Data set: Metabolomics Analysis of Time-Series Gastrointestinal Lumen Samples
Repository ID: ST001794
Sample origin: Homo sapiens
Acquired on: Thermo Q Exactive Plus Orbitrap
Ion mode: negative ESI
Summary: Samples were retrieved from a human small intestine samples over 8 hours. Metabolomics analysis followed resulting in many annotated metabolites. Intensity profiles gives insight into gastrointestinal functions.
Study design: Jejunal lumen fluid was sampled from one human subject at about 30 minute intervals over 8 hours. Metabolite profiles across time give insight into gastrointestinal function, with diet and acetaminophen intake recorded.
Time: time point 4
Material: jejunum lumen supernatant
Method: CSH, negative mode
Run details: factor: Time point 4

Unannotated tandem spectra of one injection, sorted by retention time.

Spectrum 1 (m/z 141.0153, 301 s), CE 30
mass/charge = 95.694 122.681 124.317
height = 8735 9243 10000

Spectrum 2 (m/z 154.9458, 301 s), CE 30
mass/charge = 72.991 154.946
height = 405 10000

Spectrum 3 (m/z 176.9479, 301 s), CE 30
mass/charge = 94.979 156.941 158.938 176.947
height = 915 10000 878 2018

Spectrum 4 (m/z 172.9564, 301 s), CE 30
mass/charge = 154.946 172.956
height = 10000 2050

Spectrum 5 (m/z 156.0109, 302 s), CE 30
mass/charge = 78.972 92.049 156.011
height = 322 4587 10000

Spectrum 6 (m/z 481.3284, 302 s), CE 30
mass/charge = 72.066 72.918 158.905 203.199 237.163
height = 7808 8184 9380 9292 10000

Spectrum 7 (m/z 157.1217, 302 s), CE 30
mass/charge = 75.007 93.052 96.974 98.938 113.925 157.122
height = 437 1082 388 1417 7231 10000

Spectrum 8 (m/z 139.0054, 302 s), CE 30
mass/charge = 76.013 96.958 132.172 139.005
height = 486 10000 466 2773

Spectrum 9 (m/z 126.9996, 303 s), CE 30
mass/charge = 70.001 72.040 87.017 109.115 116.071 116.878 119.025 119.889 121.039
height = 9154 8496 10000 8103 8303 8786 7641 7568 8940

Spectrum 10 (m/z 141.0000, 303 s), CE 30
mass/charge = 73.515 79.267 85.928
height = 10000 9766 9141

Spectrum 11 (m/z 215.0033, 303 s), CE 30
mass/charge = 93.052 142.995 147.099 149.115 154.946 172.956 196.993
height = 616 614 1439 3636 10000 1479 885

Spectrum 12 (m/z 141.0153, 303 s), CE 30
mass/charge = 77.849 78.553 79.978 141.018
height = 9644 10000 9038 9326

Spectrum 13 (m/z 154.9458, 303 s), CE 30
mass/charge = 72.991 117.868 151.069 154.946
height = 347 92 106 10000

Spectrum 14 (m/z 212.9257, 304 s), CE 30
mass/charge = 92.049 93.052 136.042 137.046 141.000 142.004 147.099 148.112 149.115 156.011 157.014
height = 1643 1609 1329 901 1644 1754 4941 748 10000 797 1357

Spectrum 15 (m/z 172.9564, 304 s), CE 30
mass/charge = 154.946 172.956
height = 10000 2009

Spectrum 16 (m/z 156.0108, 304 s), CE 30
mass/charge = 78.972 79.980 92.049 156.011
height = 311 242 4658 10000

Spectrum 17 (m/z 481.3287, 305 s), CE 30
mass/charge = 123.614 201.771 391.231
height = 5337 10000 9751

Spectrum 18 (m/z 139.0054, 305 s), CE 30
mass/charge = 96.958 139.006
height = 10000 3079

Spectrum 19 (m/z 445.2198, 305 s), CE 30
mass/charge = 191.056 295.245 313.256 331.265 415.305
height = 1660 1333 4400 10000 1311

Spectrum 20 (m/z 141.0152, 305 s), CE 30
mass/charge = 79.242 81.973 90.951 106.857
height = 9609 8491 9097 10000

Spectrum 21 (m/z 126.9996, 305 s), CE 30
mass/charge = 74.432 85.627 125.366
height = 10000 8406 8740

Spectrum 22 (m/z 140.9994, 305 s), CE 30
mass/charge = 72.799 81.791 87.281 98.954 99.283 137.954
height = 8472 7705 9590 10000 7920 8643

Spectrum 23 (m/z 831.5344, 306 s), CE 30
mass/charge = 152.994 269.248 749.530
height = 500 10000 4478

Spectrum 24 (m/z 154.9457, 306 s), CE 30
mass/charge = 86.022 114.919 115.868 147.126 154.946
height = 81 104 107 106 10000

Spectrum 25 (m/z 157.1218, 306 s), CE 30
mass/charge = 93.052 96.975 98.938 113.925 157.122
height = 1777 698 1713 8809 10000

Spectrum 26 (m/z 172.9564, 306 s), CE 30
mass/charge = 154.946 172.956
height = 10000 2056

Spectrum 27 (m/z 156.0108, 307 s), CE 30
mass/charge = 79.980 92.049 156.011
height = 378 4805 10000

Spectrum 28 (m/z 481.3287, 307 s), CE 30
mass/charge = 117.697 196.031 198.270 198.291 475.317
height = 4316 4797 10000 8799 4297

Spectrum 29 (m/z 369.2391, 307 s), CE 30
mass/charge = 71.295 82.556 176.423 178.807 203.194
height = 6910 7648 7088 7533 10000

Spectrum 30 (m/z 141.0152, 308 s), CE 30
mass/charge = 70.317 80.384 84.846 97.505 113.741
height = 9849 8740 9414 9878 10000

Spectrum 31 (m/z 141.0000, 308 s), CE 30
mass/charge = 85.340 87.222 88.689 96.869 128.457
height = 8931 10000 9868 9761 9575

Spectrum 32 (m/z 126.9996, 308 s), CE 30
mass/charge = 76.087 107.285
height = 10000 9420

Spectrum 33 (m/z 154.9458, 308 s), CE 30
mass/charge = 72.991 135.702 154.946
height = 88 109 10000

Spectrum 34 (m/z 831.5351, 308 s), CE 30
mass/charge = 152.994 269.247 269.280 749.532
height = 745 10000 418 3757

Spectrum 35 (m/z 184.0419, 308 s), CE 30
mass/charge = 76.968 148.023 166.032 184.042
height = 409 178 1108 10000

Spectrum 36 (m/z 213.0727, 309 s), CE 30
mass/charge = 92.049 93.052 136.042 137.046 141.000 142.003 147.099 148.112 149.115 156.011 157.014
height = 1726 1935 1608 1020 1391 1954 5063 841 10000 1083 1607

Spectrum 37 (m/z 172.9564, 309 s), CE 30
mass/charge = 154.946 172.956
height = 10000 2085

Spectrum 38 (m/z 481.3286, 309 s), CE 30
mass/charge = 85.087 135.846 139.020 204.014 211.249 218.250 267.730 278.701 387.237 391.235 460.399
height = 8022 6421 6899 7568 6714 7065 6953 8149 8145 10000 6748

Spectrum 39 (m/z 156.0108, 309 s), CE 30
mass/charge = 79.979 92.049 156.011
height = 414 4709 10000

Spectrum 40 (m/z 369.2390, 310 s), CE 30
mass/charge = 87.085 176.647 203.201
height = 6995 6162 10000
